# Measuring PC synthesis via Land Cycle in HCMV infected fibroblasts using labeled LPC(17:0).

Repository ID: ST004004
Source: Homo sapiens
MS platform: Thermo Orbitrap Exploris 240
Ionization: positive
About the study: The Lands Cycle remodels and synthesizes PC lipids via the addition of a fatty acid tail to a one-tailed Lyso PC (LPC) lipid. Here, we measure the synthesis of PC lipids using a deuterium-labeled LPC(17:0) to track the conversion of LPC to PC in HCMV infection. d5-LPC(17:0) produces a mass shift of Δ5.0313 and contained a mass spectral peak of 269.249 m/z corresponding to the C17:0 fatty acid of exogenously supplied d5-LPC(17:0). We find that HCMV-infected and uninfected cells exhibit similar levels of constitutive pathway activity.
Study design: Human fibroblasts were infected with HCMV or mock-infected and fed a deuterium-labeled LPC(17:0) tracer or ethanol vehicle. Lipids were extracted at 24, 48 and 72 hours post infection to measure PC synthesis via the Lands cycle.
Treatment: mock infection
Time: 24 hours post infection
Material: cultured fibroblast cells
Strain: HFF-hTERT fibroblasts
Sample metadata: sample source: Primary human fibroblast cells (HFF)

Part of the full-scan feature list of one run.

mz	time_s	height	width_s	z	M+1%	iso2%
556.8603	1316	6.6e4	13	-	-	-
226.9515	1317	3.9e5	14	-	-	-
420.8852	1317	9.1e4	15	-	-	-
566.8889	1317	2.3e5	12	1	10	-
838.8386	1317	1.6e5	9	1	16	-
608.8772	1317	9.7e4	12	1	18	-
624.8479	1317	8.3e4	12	-	-	-
540.8896	1317	7.8e4	13	-	-	-
424.8971	1317	7.6e4	16	-	-	-
306.2769	1317	7.1e4	220	-	-	-
770.8514	1318	2.0e5	9	1	12	-
362.9264	1318	1.6e5	13	-	-	-
692.8353	1318	9.7e4	12	-	-	-
906.8251	1318	8.0e4	8	-	-	-
634.8765	1319	2.0e5	10	-	-	-
278.2454	1319	1.2e5	239	-	-	-
430.9139	1319	4.2e5	14	1	8	-
498.9014	1319	2.7e5	13	-	-	-
702.8640	1319	2.5e5	11	1	10	-
719.8544	1319	5.6e4	11	-	-	-
676.8649	1320	5.7e4	12	-	-	-
492.8844	1320	5.6e4	17	-	-	-
429.2404	1320	5.9e4	19	1	32	-
379.1308	1321	7.5e4	16	1	25	-
513.8429	1332	9.2e4	3	-	-	-
760.5858	1333	1.1e5	3	-	-	-
765.6173	1333	5.6e4	3	-	-	-
760.5856	1342	5.2e5	3	1	54	13
765.6169	1342	3.2e5	3	1	47	-
786.6012	1342	2.4e5	3	1	55	-
779.6327	1342	2.4e5	3	1	45	-
746.5700	1342	2.0e5	3	1	51	-
774.6012	1342	1.9e5	3	1	46	-
788.6165	1342	1.6e5	3	-	-	-
732.5544	1342	1.5e5	3	1	36	-
758.5700	1342	1.0e5	3	-	-	-
772.5857	1342	9.3e4	4	-	-	-
718.5371	1343	5.6e4	3	-	-	-
732.5542	1346	3.5e5	4	1	56	-
774.6012	1346	3.1e5	4	1	49	17
703.5751	1346	1.4e5	3	1	43	27
813.6842	1346	8.1e4	3	1	55	-
801.6172	1346	6.8e4	7	1	74	-
765.6169	1347	6.5e5	4	1	52	14
786.6012	1347	5.1e5	4	1	51	-
779.6325	1347	4.6e5	4	1	42	13
746.5700	1347	4.2e5	4	1	47	29
758.5699	1347	3.3e5	3	1	43	-
772.5854	1347	2.5e5	3	1	44	-
788.6166	1347	2.4e5	4	1	71	20
751.6012	1347	1.9e5	3	1	37	-
744.5544	1347	9.6e4	4	1	56	-
777.6167	1347	9.5e4	3	1	53	-
397.3314	1347	9.4e4	6	-	-	-
784.5855	1347	8.7e4	3	1	48	-
753.6163	1347	8.6e4	3	1	37	-
718.5380	1347	7.9e4	4	1	57	-
706.5387	1347	6.9e4	4	1	45	-
730.5391	1347	6.2e4	4	1	43	-
810.6004	1347	6.1e4	3	1	52	-
803.6326	1347	6.1e4	4	1	50	27
663.4540	1347	5.8e4	4	-	-	-
790.5604	1347	5.6e4	28	-	-	-
782.5687	1347	5.5e4	4	1	50	-
918.3301	1368	5.6e4	18	2	88	-
214.9176	1399	7.6e4	79	-	-	-
350.8925	1404	8.9e4	101	1	7	-
282.9050	1422	9.7e4	98	1	7	-
274.2740	1590	1.1e5	11	1	19	-
489.2247	1591	1.7e5	86	1	33	-
436.2694	1592	2.8e5	86	-	-	-
484.2690	1592	2.1e5	82	1	33	7
359.2048	1592	1.1e5	81	-	-	-
277.1798	1592	7.6e4	25	1	26	-
419.2431	1592	6.0e4	20	-	-	-
295.1903	1593	7.0e4	11	-	-	-
464.2641	1593	6.7e4	16	1	36	-
221.1172	1594	9.2e4	25	-	-	-
302.3053	1594	5.9e4	12	-	-	-
760.5847	1595	1.1e5	5	1	60	-
746.5656	1595	5.6e4	9	-	-	-
565.3532	1595	5.8e4	8	2	61	-
423.2139	1596	1.9e5	57	-	-	-
209.1172	1596	1.6e5	90	1	21	-
358.2013	1596	4.5e5	84	-	-	-
453.2248	1596	7.9e4	12	-	-	-
309.2060	1596	6.2e4	14	-	-	-
478.3163	1597	2.8e5	21	1	34	7
448.2694	1597	7.6e4	15	-	-	-
616.4632	1598	1.1e5	13	1	35	-
660.4895	1598	8.0e4	16	1	41	-
299.0617	1598	6.8e4	39	-	-	-
251.1642	1598	6.2e4	21	-	-	-
363.1568	1598	6.2e4	30	-	-	-
848.5158	1598	6.0e4	13	-	-	-
418.2588	1599	2.8e5	16	1	26	-
558.4728	1599	1.1e5	3	-	-	-
614.5354	1599	9.5e4	3	1	41	-
674.5050	1599	7.9e4	15	-	-	-
804.4890	1599	6.7e4	11	1	49	-
